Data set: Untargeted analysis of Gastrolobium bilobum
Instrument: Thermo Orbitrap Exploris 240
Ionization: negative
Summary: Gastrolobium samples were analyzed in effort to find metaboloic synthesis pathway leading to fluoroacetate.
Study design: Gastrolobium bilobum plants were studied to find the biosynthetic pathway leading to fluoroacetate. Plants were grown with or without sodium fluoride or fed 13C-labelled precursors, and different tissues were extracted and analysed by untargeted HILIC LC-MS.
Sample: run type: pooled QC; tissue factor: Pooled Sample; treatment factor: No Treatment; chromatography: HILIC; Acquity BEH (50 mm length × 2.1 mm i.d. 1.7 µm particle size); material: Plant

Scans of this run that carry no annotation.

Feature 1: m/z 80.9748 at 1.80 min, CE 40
48.5569  61%
53.3307  61%
74.5570  100%
76.9916  71%

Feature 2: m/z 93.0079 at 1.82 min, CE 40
44.9982  91%
47.0025  100%
59.8975  4%
65.0146  6%

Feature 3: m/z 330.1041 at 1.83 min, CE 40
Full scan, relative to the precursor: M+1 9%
61.9884  100%
108.0222  3%
150.0562  5%
152.0113  2%
167.0355  4%
168.0391  5%
202.0789  33%
203.0827  4%
227.0430  2%
312.1106  3%

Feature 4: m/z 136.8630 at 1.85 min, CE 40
90.9043  1%
92.9202  1%
93.0345  5%
136.8628  100%

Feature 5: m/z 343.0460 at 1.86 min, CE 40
64.0144  2%
102.9485  15%
118.9927  100%
146.9387  13%
162.9825  61%
190.9289  5%
202.0790  62%
203.0830  11%
320.6821  2%
337.9231  3%

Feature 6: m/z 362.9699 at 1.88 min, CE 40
86.0622  3%
118.9928  17%
158.8934  4%
168.9896  43%
202.0788  100%
203.0825  13%
318.9796  41%

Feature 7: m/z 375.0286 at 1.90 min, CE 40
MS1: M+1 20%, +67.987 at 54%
102.9566  22%
129.0560  10%
169.0487  8%
197.0441  8%
202.0789  100%
203.0820  15%
219.0251  10%
239.0512  23%
289.0296  10%
307.0383  22%

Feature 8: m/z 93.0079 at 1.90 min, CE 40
44.9982  80%
46.0018  5%
47.0025  100%
65.0146  9%
66.0098  7%

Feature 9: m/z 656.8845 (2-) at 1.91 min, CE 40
180.9732  38%
202.0790  16%
203.0829  3%
248.9333  1%
248.9604  100%
316.9478  80%
384.9350  34%
384.9991  1%
452.9225  9%
520.9125  3%

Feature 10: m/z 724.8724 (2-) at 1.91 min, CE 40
180.9731  36%
202.0788  21%
203.0827  4%
248.9604  77%
316.9477  100%
384.9352  50%
452.9223  26%
520.9107  11%
588.9036  3%
656.8872  3%

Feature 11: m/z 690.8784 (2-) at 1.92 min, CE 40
180.9736  15%
189.0168  6%
202.0788  100%
203.0824  18%
227.0567  34%
248.9610  21%
316.9491  18%
384.9370  11%
452.9201  8%
520.9120  7%

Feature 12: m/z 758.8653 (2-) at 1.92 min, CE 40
180.9731  7%
189.0167  7%
202.0784  100%
203.0825  15%
248.9607  20%
316.9478  15%
384.9350  7%
441.0435  7%
452.9212  9%
588.9006  6%

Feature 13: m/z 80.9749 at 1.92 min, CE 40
68.8306  100%

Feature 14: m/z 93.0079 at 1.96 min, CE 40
44.9982  88%
47.0024  100%
65.0146  10%
66.0098  10%

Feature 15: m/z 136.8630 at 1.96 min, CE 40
92.8954  1%
93.0346  3%
93.0456  1%
136.8629  100%

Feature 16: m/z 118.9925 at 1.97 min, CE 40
48.0663  20%
59.0138  42%
64.9979  20%
71.0138  34%
118.9924  100%

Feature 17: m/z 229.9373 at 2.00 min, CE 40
68.9960  7%
112.9855  17%
113.9889  17%
140.9500  7%
173.9470  9%
183.9919  14%
185.9469  16%
202.0789  100%
203.0821  20%
227.0570  7%

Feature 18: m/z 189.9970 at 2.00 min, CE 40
61.9884  80%
105.0193  100%
180.1087  5%
189.9973  13%

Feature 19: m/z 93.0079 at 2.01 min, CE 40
44.9982  92%
47.0024  100%
65.0147  8%
66.0100  13%

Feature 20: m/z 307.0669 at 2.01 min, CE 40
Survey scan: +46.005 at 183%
102.9569  10%
112.9861  5%
136.9855  4%
154.9974  5%
179.0569  4%
189.9695  3%
202.0789  100%
203.0829  14%
222.9832  5%
307.0682  14%

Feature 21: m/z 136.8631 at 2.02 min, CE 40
93.0346  5%
93.0457  1%
136.8629  100%

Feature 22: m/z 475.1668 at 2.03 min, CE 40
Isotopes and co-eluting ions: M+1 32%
85.0294  5%
87.0090  1%
93.0347  1%
127.0398  1%
191.0562  100%
202.0790  15%
203.0837  2%

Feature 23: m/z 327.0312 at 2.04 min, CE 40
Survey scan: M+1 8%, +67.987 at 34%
85.0294  4%
102.9490  3%
135.0301  13%
146.9390  3%
191.0562  100%
202.0789  32%
203.0832  4%
213.0389  4%
231.0490  2%
259.0436  19%

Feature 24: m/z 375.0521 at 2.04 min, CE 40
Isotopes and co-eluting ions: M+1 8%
85.0297  5%
87.0086  1%
112.9856  2%
127.0398  2%
158.0433  1%
173.0467  1%
191.0562  100%
202.0791  25%
203.0824  4%

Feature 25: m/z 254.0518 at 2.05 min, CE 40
61.9884  45%
85.0240  2%
85.0298  6%
191.0563  100%
194.0432  2%
202.0789  56%
202.1033  2%
203.0831  8%

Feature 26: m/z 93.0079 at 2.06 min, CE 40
44.9982  71%
47.0025  100%
65.0147  8%
66.0097  8%

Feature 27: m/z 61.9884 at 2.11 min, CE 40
44.9466  1%
61.9884  100%

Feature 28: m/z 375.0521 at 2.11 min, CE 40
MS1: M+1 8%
59.0137  1%
85.0296  5%
87.0088  1%
93.0346  2%
127.0393  1%
191.0562  100%
202.0788  18%
203.0823  3%
227.0484  2%

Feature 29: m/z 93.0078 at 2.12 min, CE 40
44.9982  100%
46.0017  7%
47.0025  95%
65.0147  5%

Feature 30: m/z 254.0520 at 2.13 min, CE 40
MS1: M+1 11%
59.0140  1%
61.9884  32%
85.0298  5%
93.0346  2%
127.0396  1%
191.0562  100%
202.0788  34%
203.0831  6%

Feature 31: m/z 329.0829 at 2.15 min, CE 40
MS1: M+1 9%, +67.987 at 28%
72.0090  13%
89.0356  82%
115.0150  13%
131.0463  8%
132.0414  100%
175.0474  45%
202.0788  90%
203.0824  17%
227.0665  6%
269.0501  15%

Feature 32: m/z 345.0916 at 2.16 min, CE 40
85.0297  5%
114.9491  5%
154.8786  3%
191.0562  55%
202.0542  3%
202.0788  100%
203.0824  14%
257.3161  3%
280.9836  9%
345.0919  9%

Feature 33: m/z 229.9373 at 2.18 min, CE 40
112.9859  19%
113.9888  17%
127.9421  11%
140.9497  14%
173.9474  22%
183.9929  13%
184.9401  12%
185.9472  28%
202.0789  100%
203.0829  15%

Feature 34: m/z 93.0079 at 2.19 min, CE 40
44.9982  78%
47.0025  100%
65.0147  10%
66.0098  10%
76.0799  4%

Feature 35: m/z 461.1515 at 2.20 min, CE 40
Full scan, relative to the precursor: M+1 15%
85.0294  5%
87.0092  1%
93.0346  1%
105.0191  1%
127.0399  1%
191.0562  100%
202.0789  25%
203.0834  4%

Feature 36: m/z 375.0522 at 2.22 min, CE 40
83.8952  1%
85.0298  4%
93.0351  1%
127.0402  2%
191.0241  2%
191.0562  100%
202.0789  42%
203.0834  5%
290.7487  1%

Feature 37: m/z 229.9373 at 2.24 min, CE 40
68.9960  10%
95.9521  7%
112.9859  21%
113.9890  20%
173.9474  13%
183.9928  14%
185.9475  18%
202.0789  100%
203.0817  14%
227.0642  15%

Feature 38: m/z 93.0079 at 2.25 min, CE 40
43.8007  4%
44.9982  80%
45.8512  4%
47.0025  100%
71.7410  4%
90.8025  4%

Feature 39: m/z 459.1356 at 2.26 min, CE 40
53.9410  3%
64.9570  4%
85.0284  4%
113.0250  5%
191.0571  13%
202.0788  100%
203.0830  21%
203.7887  3%
254.9239  3%
267.0725  20%

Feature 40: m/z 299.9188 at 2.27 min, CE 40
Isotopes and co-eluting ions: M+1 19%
112.9853  10%
167.8677  3%
187.9422  10%
202.0790  100%
203.0827  14%
231.9305  6%

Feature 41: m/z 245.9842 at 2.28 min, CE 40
61.9884  100%
126.9129  2%
202.0789  63%
203.0826  11%

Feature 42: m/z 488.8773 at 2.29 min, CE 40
78.9593  12%
96.9696  81%
176.9356  31%
194.9466  79%
202.0788  100%
203.0837  13%
227.0450  4%
292.9229  23%
372.7975  7%
434.7527  4%

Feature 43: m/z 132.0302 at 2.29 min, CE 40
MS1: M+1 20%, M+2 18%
42.9940  3%
71.0138  24%
80.1034  3%
88.0404  100%
114.0195  5%
115.0037  51%
132.0303  90%

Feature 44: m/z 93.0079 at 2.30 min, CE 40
44.9982  72%
47.0025  100%
65.0147  8%
66.0100  8%

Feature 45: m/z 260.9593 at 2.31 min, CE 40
118.9926  68%
162.9826  42%
163.0629  4%
202.0789  100%
203.0825  13%
227.2500  4%

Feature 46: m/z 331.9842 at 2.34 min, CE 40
202.0789  100%
202.9254  4%
203.0823  17%
227.0567  5%
275.9947  10%
285.9808  4%
286.9873  7%
287.1476  3%
287.9937  23%
331.9846  7%

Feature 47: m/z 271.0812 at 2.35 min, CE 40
75.0149  2%
76.0928  2%
78.9590  30%
96.9696  100%
122.9200  3%
202.0788  67%
203.0820  10%

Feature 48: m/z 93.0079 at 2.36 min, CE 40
44.9982  65%
47.0024  100%
65.0146  7%
66.0099  6%

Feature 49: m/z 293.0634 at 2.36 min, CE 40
87.1140  4%
131.0828  4%
173.1040  5%
200.9705  5%
202.0788  100%
203.0826  19%
236.1041  4%
248.9922  17%

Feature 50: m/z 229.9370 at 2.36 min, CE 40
68.9960  12%
69.9994  5%
112.9856  21%
113.9889  21%
173.9475  5%
182.9884  8%
183.9921  17%
185.9470  7%
202.0788  100%
203.0816  11%

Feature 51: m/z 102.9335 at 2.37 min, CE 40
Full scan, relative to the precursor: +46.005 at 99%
56.0869  56%
58.9589  80%
60.0019  50%
102.9342  100%

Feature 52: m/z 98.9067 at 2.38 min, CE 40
43.9249  3%
71.0138  3%
98.9068  100%

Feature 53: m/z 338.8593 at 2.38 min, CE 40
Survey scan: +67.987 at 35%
58.9589  8%
86.9386  5%
102.9488  44%
130.9281  4%
146.9248  7%
146.9382  33%
190.9291  17%
202.0788  100%
203.0821  15%
214.9213  3%

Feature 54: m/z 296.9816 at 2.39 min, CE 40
68.9958  29%
78.9588  5%
112.9857  48%
171.1272  4%
202.0787  100%
203.0835  16%
232.8556  5%
250.8671  14%
256.2284  3%

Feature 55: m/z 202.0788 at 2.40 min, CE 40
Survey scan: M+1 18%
70.0230  4%
94.9908  3%
202.0790  100%

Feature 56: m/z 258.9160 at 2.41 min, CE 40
58.9592  10%
78.9591  19%
85.0298  5%
96.9697  12%
102.9489  38%
146.9383  32%
190.9290  11%
191.0562  100%
202.0789  91%
203.0830  13%

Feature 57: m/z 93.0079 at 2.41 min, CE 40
44.9982  73%
47.0024  100%
50.9014  4%
65.0144  8%
66.0099  9%
71.0492  3%

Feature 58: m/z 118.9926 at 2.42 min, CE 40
48.7588  25%
118.9927  100%

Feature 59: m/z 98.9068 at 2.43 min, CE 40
72.0960  3%
98.9068  100%

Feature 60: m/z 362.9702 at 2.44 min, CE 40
114.9494  14%
118.9927  4%
128.9289  6%
158.9392  9%
160.8936  6%
168.9897  8%
202.0789  100%
202.9292  7%
203.0833  20%
318.9797  10%
